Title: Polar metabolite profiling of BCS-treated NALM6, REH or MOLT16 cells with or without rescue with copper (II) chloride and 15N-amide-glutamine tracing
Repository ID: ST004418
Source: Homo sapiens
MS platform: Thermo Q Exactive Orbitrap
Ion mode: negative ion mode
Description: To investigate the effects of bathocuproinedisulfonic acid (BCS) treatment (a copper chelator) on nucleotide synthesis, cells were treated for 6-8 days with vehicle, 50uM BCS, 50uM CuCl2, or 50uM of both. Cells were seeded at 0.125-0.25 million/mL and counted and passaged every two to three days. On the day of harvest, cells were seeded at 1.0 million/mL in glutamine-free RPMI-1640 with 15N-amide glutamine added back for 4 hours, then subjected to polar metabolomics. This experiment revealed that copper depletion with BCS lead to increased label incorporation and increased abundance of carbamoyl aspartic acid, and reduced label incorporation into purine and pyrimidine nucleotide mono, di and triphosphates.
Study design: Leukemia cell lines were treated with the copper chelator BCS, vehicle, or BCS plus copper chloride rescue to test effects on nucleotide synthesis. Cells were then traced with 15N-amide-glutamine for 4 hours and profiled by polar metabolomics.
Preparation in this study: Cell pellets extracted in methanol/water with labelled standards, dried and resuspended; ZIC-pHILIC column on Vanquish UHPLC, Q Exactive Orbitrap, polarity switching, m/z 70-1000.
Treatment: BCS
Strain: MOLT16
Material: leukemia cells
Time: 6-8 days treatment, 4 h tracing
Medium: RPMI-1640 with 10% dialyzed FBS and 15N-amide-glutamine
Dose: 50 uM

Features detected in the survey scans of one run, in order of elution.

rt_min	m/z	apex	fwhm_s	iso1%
0.41	166.063	2.7e5	6	-
0.41	201.079	2.6e5	6	-
0.41	216.090	2.6e5	6	-
0.41	146.038	2.6e5	6	-
0.41	179.059	2.6e5	6	-
0.41	174.069	2.5e5	6	-
0.41	164.048	2.5e5	6	-
0.41	173.085	2.3e5	6	-
0.41	138.069	2.3e5	6	-
0.41	173.048	2.3e5	6	-
0.41	125.037	2.3e5	6	-
0.41	178.064	2.3e5	6	-
0.41	205.074	2.2e5	6	-
0.41	214.074	2.2e5	6	-
0.41	198.080	2.2e5	6	-
0.41	95.025	2.2e5	49	-
0.41	200.095	2.1e5	6	-
0.41	228.090	2.1e5	3	-
0.41	152.048	2.0e5	6	-
0.41	107.038	2.0e5	6	-
0.41	151.053	2.0e5	6	-
0.41	184.064	1.9e5	6	-
0.41	139.053	1.9e5	6	-
0.41	110.038	1.8e5	24	-
0.41	185.084	1.8e5	6	-
0.41	156.058	1.8e5	6	-
0.41	204.090	1.8e5	6	-
0.41	217.074	1.8e5	6	-
0.41	191.059	1.8e5	6	-
0.41	150.032	1.7e5	6	-
0.41	105.047	1.7e5	49	-
0.41	176.048	1.6e5	6	-
0.41	149.037	1.6e5	6	-
0.41	134.074	1.6e5	6	-
0.41	158.037	1.6e5	6	-
0.41	120.022	1.6e5	21	-
0.41	174.080	1.5e5	6	-
0.41	147.058	1.5e5	6	-
0.41	176.084	1.5e5	5	-
0.41	161.085	1.5e5	6	-
0.41	191.095	1.5e5	5	-
0.41	232.085	1.5e5	5	-
0.41	243.101	1.5e5	4	-
0.41	123.022	1.5e5	6	-
0.41	188.059	1.5e5	6	-
0.41	199.064	1.5e5	6	-
0.41	203.095	1.5e5	6	-
0.41	158.074	1.5e5	6	-
0.41	219.090	1.4e5	6	-
0.41	190.064	1.4e5	6	-
0.41	193.074	1.4e5	6	-
0.41	230.106	1.4e5	3	-
0.41	183.069	1.4e5	6	-
0.41	255.101	1.4e5	4	-
0.59	111.058	1.9e5	50	-
0.59	97.041	1.7e5	50	-
0.64	131.038	1.8e5	12	-
0.77	91.030	6.3e5	50	4
0.77	92.026	2.9e5	49	-
0.77	122.038	2.2e5	11	-
0.80	82.030	1.6e5	52	-
1.16	166.056	5.3e5	52	-
1.67	332.175	2.4e5	12	57
1.67	795.520	1.5e5	10	58
1.69	393.769	3.9e5	12	16
1.70	836.546	1.6e6	12	46
1.70	810.531	1.6e6	12	48
1.70	834.531	1.2e6	12	70
1.70	760.515	9.9e5	15	41
1.70	812.546	8.2e5	13	45
1.70	747.519	8.1e5	15	-
1.70	838.562	8.0e5	12	43
1.70	786.531	6.9e5	15	46
1.70	857.520	5.6e5	13	53
1.70	863.567	4.6e5	12	47
1.70	98.398	4.2e5	13	-
1.70	776.561	4.1e5	26	44
1.70	534.303	3.7e5	12	30
1.70	913.582	3.5e5	13	47
1.70	911.566	3.1e5	12	-
1.70	98.510	2.2e5	10	-
1.70	417.770	2.0e5	9	-
1.70	909.552	1.6e5	9	67
1.70	98.396	1.6e5	12	-
1.70	462.258	1.6e5	15	67
1.72	484.307	1.4e6	12	30
1.72	404.762	1.9e5	10	61
1.72	465.306	1.7e5	12	-
1.72	416.762	1.6e5	12	-
1.72	883.536	8.2e5	13	51
1.72	284.260	7.3e5	13	-
1.72	861.551	5.1e5	15	49
1.72	434.310	5.0e5	12	27
1.72	282.281	2.9e5	11	-
1.72	945.356	2.3e5	9	55
1.72	394.271	1.9e5	20	34
1.72	716.525	1.9e5	19	-
1.72	773.535	1.9e5	10	-
1.72	833.519	1.6e5	10	-
1.74	312.292	8.2e5	13	20
